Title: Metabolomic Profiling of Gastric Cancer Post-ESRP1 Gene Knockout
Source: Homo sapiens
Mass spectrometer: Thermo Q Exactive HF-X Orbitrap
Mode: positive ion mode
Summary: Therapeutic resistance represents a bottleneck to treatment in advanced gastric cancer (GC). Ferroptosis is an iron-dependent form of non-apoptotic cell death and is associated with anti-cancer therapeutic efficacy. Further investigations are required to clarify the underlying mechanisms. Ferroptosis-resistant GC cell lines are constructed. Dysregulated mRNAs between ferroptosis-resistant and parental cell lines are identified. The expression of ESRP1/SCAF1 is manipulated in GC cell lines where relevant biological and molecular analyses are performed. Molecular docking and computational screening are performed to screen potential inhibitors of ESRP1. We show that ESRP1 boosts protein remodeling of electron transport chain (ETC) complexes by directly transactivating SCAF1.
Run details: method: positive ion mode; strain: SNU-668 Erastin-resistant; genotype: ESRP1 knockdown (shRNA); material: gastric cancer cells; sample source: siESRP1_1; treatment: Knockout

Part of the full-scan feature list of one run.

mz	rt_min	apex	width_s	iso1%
308.8611	7.40	8.3e5	5	-
102.1472	7.41	2.7e6	8	-
267.1852	7.41	2.1e6	29	-
313.7899	7.41	1.9e6	10	-
212.8387	7.41	1.9e6	12	-
196.8649	7.41	1.5e6	9	-
238.8413	7.41	1.1e6	12	-
332.7498	7.41	9.4e5	8	-
224.8919	7.41	8.2e5	21	-
387.7222	7.41	7.8e5	6	-
82.9453	7.42	8.2e6	22	-
183.8964	7.42	1.1e6	13	-
416.7384	7.42	1.1e6	6	-
398.7674	7.42	1.1e6	12	-
79.9902	7.43	3.3e6	29	-
106.0865	7.43	1.4e6	13	-
102.1341	7.43	1.2e6	15	-
404.6849	7.43	1.1e6	7	-
273.8025	7.43	9.0e5	8	-
248.8702	7.43	8.4e5	10	-
489.6627	7.43	8.2e5	8	-
422.6560	7.43	7.8e5	3	-
297.8161	7.44	2.6e6	9	-
239.8576	7.44	2.6e6	14	-
378.1963	7.44	2.3e6	38	-
357.7716	7.44	1.5e6	12	-
230.8098	7.44	1.4e6	5	-
261.1095	7.44	1.2e6	43	-
375.7428	7.44	1.2e6	8	-
340.8089	7.44	1.2e6	14	-
250.9027	7.44	1.1e6	13	-
317.1929	7.44	1.0e6	30	-
433.7010	7.44	1.0e6	6	-
172.8514	7.44	1.0e6	12	-
326.8321	7.44	9.9e5	16	-
184.9853	7.44	9.6e5	41	-
362.7003	7.44	9.3e5	6	-
100.9173	7.44	8.8e5	9	-
415.7302	7.44	8.7e5	11	-
240.8387	7.44	8.6e5	7	-
216.8329	7.44	8.6e5	3	-
358.7802	7.44	7.9e5	3	-
114.8929	7.44	8.1e6	8	-
122.9245	7.44	2.7e6	8	-
299.8132	7.44	2.5e6	14	-
255.8315	7.44	2.0e6	7	-
331.7608	7.44	1.7e6	7	-
324.8349	7.44	1.7e6	12	-
373.7455	7.44	1.5e6	11	-
272.7942	7.44	1.4e6	10	-
170.8542	7.44	1.3e6	6	-
400.7644	7.44	1.3e6	12	-
431.7038	7.44	1.3e6	6	-
141.9127	7.44	1.3e6	9	-
342.8060	7.44	1.1e6	10	-
317.7843	7.44	1.1e6	8	-
474.6963	7.44	1.1e6	7	-
270.7971	7.44	1.0e6	9	-
330.7527	7.44	9.9e5	13	-
311.1820	7.44	9.9e5	22	-
356.7827	7.44	7.8e5	6	-
306.7393	7.44	7.8e5	2	-
113.1075	7.45	7.5e6	7	9
139.9145	7.45	6.8e6	19	-
141.1133	7.45	5.8e6	6	-
181.8991	7.45	2.8e6	18	-
315.7871	7.45	2.8e6	8	-
241.8546	7.45	2.2e6	11	-
261.1303	7.45	2.1e6	32	-
288.7681	7.45	1.9e6	6	-
130.0862	7.45	1.5e6	25	-
257.8288	7.45	1.5e6	13	-
282.8504	7.45	1.4e6	11	-
317.1143	7.45	1.3e6	9	-
389.7193	7.45	1.3e6	6	-
111.0204	7.45	1.2e6	5	-
290.7654	7.45	1.2e6	7	-
447.6777	7.45	1.1e6	6	-
560.4996	7.45	1.1e6	2	-
505.6364	7.45	1.1e6	9	-
420.6589	7.45	9.6e5	8	-
199.8704	7.45	9.5e5	15	-
532.6554	7.45	9.1e5	6	-
348.7240	7.45	9.1e5	5	-
302.7450	7.45	8.7e5	5	-
429.7069	7.45	8.6e5	8	-
269.2008	7.45	8.1e5	15	-
125.9389	7.45	8.0e5	4	-
491.6598	7.45	7.8e5	8	-
246.7837	7.45	7.8e5	3	-
150.1123	7.46	4.0e6	16	-
561.5339	7.46	2.0e6	9	45
217.1044	7.46	1.9e6	13	-
129.1022	7.46	1.9e6	14	-
197.8731	7.46	1.8e6	10	-
102.1097	7.46	1.7e6	8	-
304.7421	7.46	1.4e6	6	-
329.7638	7.46	1.4e6	7	-
228.8126	7.46	1.2e6	8	-
227.1750	7.46	1.2e6	5	-
286.7712	7.46	1.1e6	11	-
794.5645	7.46	1.0e6	3	-
449.6752	7.46	1.0e6	7	-
463.6519	7.46	7.7e5	3	-
88.0761	7.47	7.2e6	30	-
778.5365	7.47	1.4e6	4	-
520.5078	7.47	1.2e6	3	-
371.7484	7.47	1.1e6	9	-
271.8053	7.47	8.8e5	8	-
82.0656	7.47	1.3e7	8	-
563.5500	7.47	5.0e6	6	54
245.2259	7.47	4.2e6	5	-
134.0712	7.47	3.5e6	8	-
209.0805	7.47	1.3e6	4	-
320.1545	7.47	1.3e6	12	-
127.0727	7.47	1.3e6	6	-
111.0806	7.47	1.2e6	5	-
369.3508	7.47	1.1e6	4	-
79.0547	7.47	1.1e6	5	-
123.1169	7.47	8.9e5	4	-
296.2578	7.47	8.4e5	6	-
311.3131	7.48	9.2e6	6	14
254.2474	7.48	8.8e6	6	19
247.2415	7.48	8.3e6	5	21
198.1849	7.48	3.0e6	6	-
184.1693	7.48	2.5e6	6	-
212.2006	7.48	2.4e6	5	-
226.2163	7.48	2.4e6	5	-
135.1167	7.48	1.9e6	4	-
103.0950	7.48	1.9e6	3	-
293.2832	7.48	1.8e6	4	-
387.2342	7.48	1.4e6	13	-
70.5687	7.48	1.1e6	5	-
163.1480	7.48	1.1e6	2	-
161.0959	7.48	1.0e6	23	-
339.3442	7.48	9.9e5	4	-
149.0232	7.49	9.9e6	9	-
455.3201	7.49	3.6e6	3	28
228.2318	7.49	2.8e6	5	-
156.1381	7.49	2.5e6	2	-
100.0760	7.49	2.3e6	5	-
746.5677	7.49	2.0e6	4	-
79.0758	7.49	1.8e6	5	-
170.1537	7.49	1.7e6	5	-
79.0421	7.49	1.1e6	4	-
371.3149	7.49	9.6e5	3	-
108.0810	7.49	7.8e5	4	-
83.0860	7.50	6.0e6	9	-
85.1016	7.50	3.6e6	7	-
398.2813	7.50	2.0e6	4	-
85.0783	7.50	1.9e6	3	-
268.2629	7.50	1.1e6	4	-
103.1120	7.51	9.3e6	8	-
83.0608	7.51	4.3e6	7	-
303.1649	7.51	3.8e6	5	-
766.5948	7.51	2.3e6	2	-
772.5838	7.51	1.9e6	6	-
397.7801	7.51	2.0e6	4	-
339.1416	7.51	1.9e6	2	-
81.0533	7.51	1.4e6	6	-
266.2035	7.52	5.5e6	9	46
192.6464	7.52	5.5e6	12	-
619.4804	7.52	3.4e6	4	-
648.5149	7.52	1.7e6	2	-
408.2698	7.53	9.5e6	5	-
621.4976	7.53	7.1e6	4	55
367.2435	7.53	7.0e6	5	-
399.2607	7.53	5.4e6	4	-
427.3010	7.53	5.1e6	5	-
365.2278	7.53	4.9e6	4	-
230.0801	7.53	3.4e6	5	-
207.6698	7.53	3.4e6	12	-
456.3078	7.53	2.7e6	4	-
620.4826	7.53	2.3e6	3	-
411.3128	7.53	2.1e6	6	-
291.0073	7.54	1.4e7	6	-
214.1674	7.54	1.2e7	7	31
170.0227	7.54	8.6e6	6	-
293.0047	7.54	8.1e6	6	-
202.6595	7.54	7.5e6	7	-
186.0357	7.54	7.3e6	5	-
339.2113	7.54	5.6e6	5	-
310.0381	7.54	5.4e6	5	-
379.2355	7.54	4.9e6	5	38
401.2583	7.54	3.0e6	5	-
322.0049	7.54	2.8e6	4	-
272.9775	7.54	2.8e6	5	-
211.0492	7.54	2.5e6	3	-
343.0331	7.54	2.3e6	3	-
375.9212	7.54	2.1e6	3	-
204.0616	7.54	6.8e6	6	-
273.9741	7.54	6.3e6	6	-
441.3077	7.54	5.6e6	4	40
179.0486	7.54	4.5e6	5	-
446.1728	7.54	4.3e6	4	-
126.9990	7.54	4.0e6	6	-
206.0871	7.54	3.4e6	5	-
262.9486	7.54	3.1e6	2	-
238.1050	7.54	2.8e6	3	-
460.3390	7.54	2.6e6	4	-
